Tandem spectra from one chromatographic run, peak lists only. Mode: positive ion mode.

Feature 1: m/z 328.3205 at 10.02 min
[
328.325,100
81.071,19
299.255,19
267.929,17
326.392,13
217.193,13
111.082,13
121.100,13
195.107,13
311.304,13
267.246,11
286.062,11
309.249,11
310.128,11
]

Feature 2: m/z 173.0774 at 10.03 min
[
173.077,100
172.068,15
172.139,4
]

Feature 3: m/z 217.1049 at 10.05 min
[
217.105,100
207.140,28
128.062,11
171.055,11
174.072,9
149.015,9
119.085,8
185.032,8
193.958,8
133.930,6
157.021,6
]

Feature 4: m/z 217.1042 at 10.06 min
[
217.105,100
151.939,15
131.003,13
188.107,11
116.974,9
190.031,8
]

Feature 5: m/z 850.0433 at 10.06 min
[
807.999,100
850.047,53
809.008,22
675.980,17
846.584,11
227.926,8
848.508,7
323.088,7
503.305,6
409.937,6
847.536,6
672.855,6
508.468,6
789.485,6
]

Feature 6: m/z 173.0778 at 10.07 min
[
173.076,100
127.090,12
89.072,10
130.058,10
81.034,9
167.950,8
]

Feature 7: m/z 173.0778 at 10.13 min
[
173.078,100
131.929,9
130.065,7
154.967,7
150.903,6
158.159,6
113.037,5
]

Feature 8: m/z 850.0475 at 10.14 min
[
807.997,100
809.008,10
246.129,8
543.961,7
583.984,7
451.953,6
608.471,6
573.271,6
675.985,6
130.051,6
451.921,6
201.165,6
391.311,5
846.663,5
]

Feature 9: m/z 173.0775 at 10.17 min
[
173.079,100
131.085,12
144.061,11
145.988,11
131.927,9
107.082,8
133.929,7
]

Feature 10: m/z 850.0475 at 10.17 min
[
808.000,100
850.050,47
675.977,21
809.029,16
808.988,11
702.848,9
485.341,9
245.922,8
346.169,8
319.956,8
524.979,8
139.079,7
257.945,7
311.264,7
]

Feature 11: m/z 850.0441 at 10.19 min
[
808.000,100
850.044,28
675.986,15
808.998,13
289.239,9
847.560,8
697.953,7
225.910,7
812.512,7
340.922,6
533.336,6
569.305,6
336.776,6
411.184,6
]

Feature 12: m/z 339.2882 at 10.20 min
[
339.284,100
337.275,30
304.878,12
121.105,10
297.129,10
197.047,9
274.182,9
163.150,8
136.121,8
216.141,8
257.068,7
337.786,7
313.203,6
292.968,6
]

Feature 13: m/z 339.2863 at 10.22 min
[
339.284,100
213.092,11
322.323,10
275.996,9
337.166,8
172.997,7
242.949,7
97.051,7
97.101,6
237.102,6
271.116,6
123.037,6
337.087,6
337.238,6
]

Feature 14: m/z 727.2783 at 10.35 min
[
727.275,100
659.286,97
660.288,25
637.307,13
724.418,12
87.057,11
661.292,7
725.422,6
638.303,6
724.473,5
393.078,4
582.231,4
351.261,4
725.491,4
]

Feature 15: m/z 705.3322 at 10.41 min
[
705.330,100
661.294,41
660.289,22
409.177,10
662.301,8
365.302,8
703.506,7
701.500,5
135.119,4
677.299,4
100.869,4
659.273,4
661.200,4
702.492,3
]

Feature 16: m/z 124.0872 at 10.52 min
[
124.087,100
106.027,8
]

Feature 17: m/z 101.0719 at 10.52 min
[
101.072,100
98.009,19
]

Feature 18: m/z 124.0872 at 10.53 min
[
124.088,100
78.035,10
]

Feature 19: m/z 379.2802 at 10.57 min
[
379.280,100
377.265,53
357.191,40
189.005,17
265.105,13
358.202,13
169.026,13
198.997,12
241.072,11
359.180,9
174.991,9
339.183,8
185.009,8
255.093,7
]

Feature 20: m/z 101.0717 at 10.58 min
[
101.073,100
98.101,9
88.024,5
]

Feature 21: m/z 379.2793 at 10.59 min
[
377.266,100
379.279,93
357.190,57
181.049,18
191.005,18
337.164,17
167.036,13
140.985,11
143.008,10
201.021,9
223.098,9
339.179,9
203.021,9
85.066,8
]

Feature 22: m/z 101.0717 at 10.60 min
[
101.072,100
98.008,10
88.506,7
]

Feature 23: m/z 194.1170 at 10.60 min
[
194.120,100
135.045,19
136.044,6
163.091,6
131.082,4
]

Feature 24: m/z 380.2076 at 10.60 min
[
357.195,100
339.185,76
378.271,76
359.190,61
199.002,56
189.004,49
203.022,49
211.022,49
340.185,45
360.183,36
341.174,34
269.106,33
380.206,32
205.022,30
]

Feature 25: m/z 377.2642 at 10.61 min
[
377.265,100
357.190,49
339.180,39
223.028,16
375.213,15
196.228,13
375.253,13
164.992,11
140.982,11
185.007,10
251.160,10
337.189,9
189.001,9
337.007,9
]

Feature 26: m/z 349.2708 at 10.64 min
[
349.270,100
239.180,3
347.244,3
160.040,2
242.156,2
150.058,2
346.116,2
306.253,2
249.149,2
266.250,2
217.110,2
312.058,1
]

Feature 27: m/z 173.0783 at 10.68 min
[
173.080,100
151.939,20
144.102,11
153.934,9
155.972,8
113.940,8
126.087,7
133.927,7
86.097,7
131.060,7
128.108,6
]

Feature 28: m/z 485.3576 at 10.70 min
[
485.354,100
483.336,46
443.266,14
203.065,12
365.077,9
482.452,8
144.102,7
109.106,7
339.669,6
338.308,6
441.235,6
483.205,6
201.044,6
342.242,5
]

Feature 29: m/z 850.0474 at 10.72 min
[
808.000,100
850.048,41
809.022,17
847.520,12
675.997,12
145.099,10
675.957,9
504.391,8
318.389,8
563.965,8
846.483,7
429.972,7
569.181,7
421.321,7
]

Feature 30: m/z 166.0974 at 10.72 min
[
166.095,100
120.082,22
84.960,17
148.087,13
150.064,12
147.995,12
149.094,10
149.961,10
151.091,5
]

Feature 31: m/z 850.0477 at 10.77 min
[
807.998,100
850.047,12
808.997,11
675.989,10
847.516,8
129.106,7
247.929,7
676.985,6
846.472,6
830.335,6
242.150,5
354.193,5
386.357,5
569.348,5
]

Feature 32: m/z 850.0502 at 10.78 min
[
808.003,100
850.052,38
675.979,11
848.510,9
334.908,8
808.975,8
809.014,7
152.124,7
646.673,7
227.928,7
286.139,7
360.277,6
500.996,6
845.723,6
]

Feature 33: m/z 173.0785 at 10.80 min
[
173.078,100
151.939,16
133.929,10
125.962,8
149.958,7
130.924,7
143.975,6
130.062,5
]

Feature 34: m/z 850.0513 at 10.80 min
[
808.001,100
850.047,31
809.011,15
679.371,8
655.980,7
847.576,7
675.984,7
478.309,5
165.131,5
195.144,5
367.142,5
829.361,5
307.204,5
561.967,5
]

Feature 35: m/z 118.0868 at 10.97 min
[
118.086,100
85.042,6
]

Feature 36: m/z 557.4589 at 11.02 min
[
557.462,100
197.077,45
555.436,31
555.366,24
81.072,22
537.355,22
555.309,17
184.123,16
195.117,16
279.232,15
293.249,15
519.235,15
541.377,15
151.111,14
]

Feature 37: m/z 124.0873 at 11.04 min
[
124.087,100
124.040,44
123.093,16
123.966,2
]

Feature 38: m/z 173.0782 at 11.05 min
[
173.077,100
169.952,13
115.055,9
119.061,8
139.113,8
130.054,8
148.943,7
141.065,4
]

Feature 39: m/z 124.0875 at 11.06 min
[
124.087,100
124.040,40
123.092,26
123.059,2
123.967,2
]

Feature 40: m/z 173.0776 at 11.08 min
[
173.076,100
130.057,16
135.004,14
134.927,6
]

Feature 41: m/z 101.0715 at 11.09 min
[
101.072,100
97.011,12
79.000,11
89.001,7
79.020,6
90.001,4
]

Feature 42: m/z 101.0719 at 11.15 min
[
101.073,100
91.006,8
98.105,7
]

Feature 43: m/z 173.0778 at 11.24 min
[
173.078,100
130.063,58
132.101,11
154.954,9
150.942,8
]

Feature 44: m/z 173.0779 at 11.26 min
[
173.079,100
89.024,14
155.082,12
133.930,10
130.060,10
145.100,9
]

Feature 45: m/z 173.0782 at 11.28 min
[
173.079,100
144.019,12
158.083,12
144.105,12
103.053,9
154.961,9
125.056,8
133.930,7
]

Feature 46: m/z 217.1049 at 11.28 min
[
217.105,100
135.922,13
208.964,10
162.094,8
176.081,8
160.104,7
133.931,7
153.932,5
]

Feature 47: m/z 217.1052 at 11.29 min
[
217.104,100
174.955,27
192.970,12
133.927,12
169.952,10
74.940,8
134.918,5
]

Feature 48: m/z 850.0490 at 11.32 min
[
808.006,100
809.000,24
850.052,14
675.987,10
241.951,7
807.365,7
245.938,6
552.042,6
232.120,6
800.610,6
195.146,5
388.166,5
691.441,5
148.010,5
]

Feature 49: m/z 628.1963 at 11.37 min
[
371.099,100
223.062,60
355.067,48
299.061,36
372.102,35
225.044,32
373.096,31
445.120,28
285.011,17
356.068,17
359.026,17
297.082,15
446.117,13
224.063,12
]

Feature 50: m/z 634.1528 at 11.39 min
[
634.153,100
357.068,16
227.040,14
223.062,12
374.106,11
335.157,10
356.069,10
447.120,9
299.070,8
245.031,8
284.114,8
151.151,7
375.104,7
373.098,7
]

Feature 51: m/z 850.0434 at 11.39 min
[
807.996,100
850.050,37
675.991,18
809.003,16
157.128,8
469.323,8
218.935,8
245.942,7
300.204,7
154.961,7
213.074,7
572.107,7
390.340,6
318.217,6
]

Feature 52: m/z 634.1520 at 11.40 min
[
634.150,100
374.098,18
631.496,14
301.058,12
357.066,9
224.062,8
355.271,8
287.014,8
631.385,7
631.437,7
371.096,6
632.438,6
372.101,5
305.016,5
]

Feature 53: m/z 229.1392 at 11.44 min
[
229.139,100
153.094,12
121.063,10
94.942,8
188.086,7
189.127,7
148.085,6
187.086,6
184.883,5
]

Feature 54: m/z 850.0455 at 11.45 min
[
808.003,100
850.049,44
809.006,12
569.812,10
178.126,7
451.931,7
367.342,7
513.293,7
675.980,7
157.131,7
597.449,7
845.790,7
848.409,7
848.528,7
]

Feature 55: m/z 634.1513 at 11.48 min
[
634.154,100
631.304,25
632.440,24
632.493,23
631.396,21
121.102,17
631.497,17
300.067,16
614.408,14
173.129,13
185.016,13
447.124,13
543.483,13
299.058,12
]

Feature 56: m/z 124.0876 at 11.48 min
[
124.088,100
101.949,4
83.064,3
]

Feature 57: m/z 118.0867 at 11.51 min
[
118.087,100
94.946,4
]

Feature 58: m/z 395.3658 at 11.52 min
[
395.363,100
145.098,20
119.061,13
304.261,13
117.068,12
253.142,12
393.103,12
131.087,12
157.103,12
393.207,11
187.008,10
217.029,10
132.925,10
133.975,10
]

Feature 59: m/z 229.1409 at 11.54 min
[
229.140,100
153.046,13
118.969,11
140.900,8
149.067,7
181.221,5
]

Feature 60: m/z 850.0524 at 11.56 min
[
807.998,100
850.042,43
359.947,12
675.982,11
250.909,11
809.016,11
319.915,10
839.694,8
846.573,8
368.977,7
563.967,7
848.146,7
679.538,7
161.036,7
]

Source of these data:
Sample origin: Mus musculus
MS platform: maXis
Study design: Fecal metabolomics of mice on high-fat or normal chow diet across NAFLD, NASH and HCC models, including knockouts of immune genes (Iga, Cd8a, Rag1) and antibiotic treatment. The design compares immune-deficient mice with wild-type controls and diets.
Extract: ethanol-water (9:1)
Antibiotics: none
Method: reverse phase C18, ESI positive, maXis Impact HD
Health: Colon, NASH, obese
Time: 11 months
Strain: C57Bl/6
Material: feces
Treatment: high-fat diet
Study: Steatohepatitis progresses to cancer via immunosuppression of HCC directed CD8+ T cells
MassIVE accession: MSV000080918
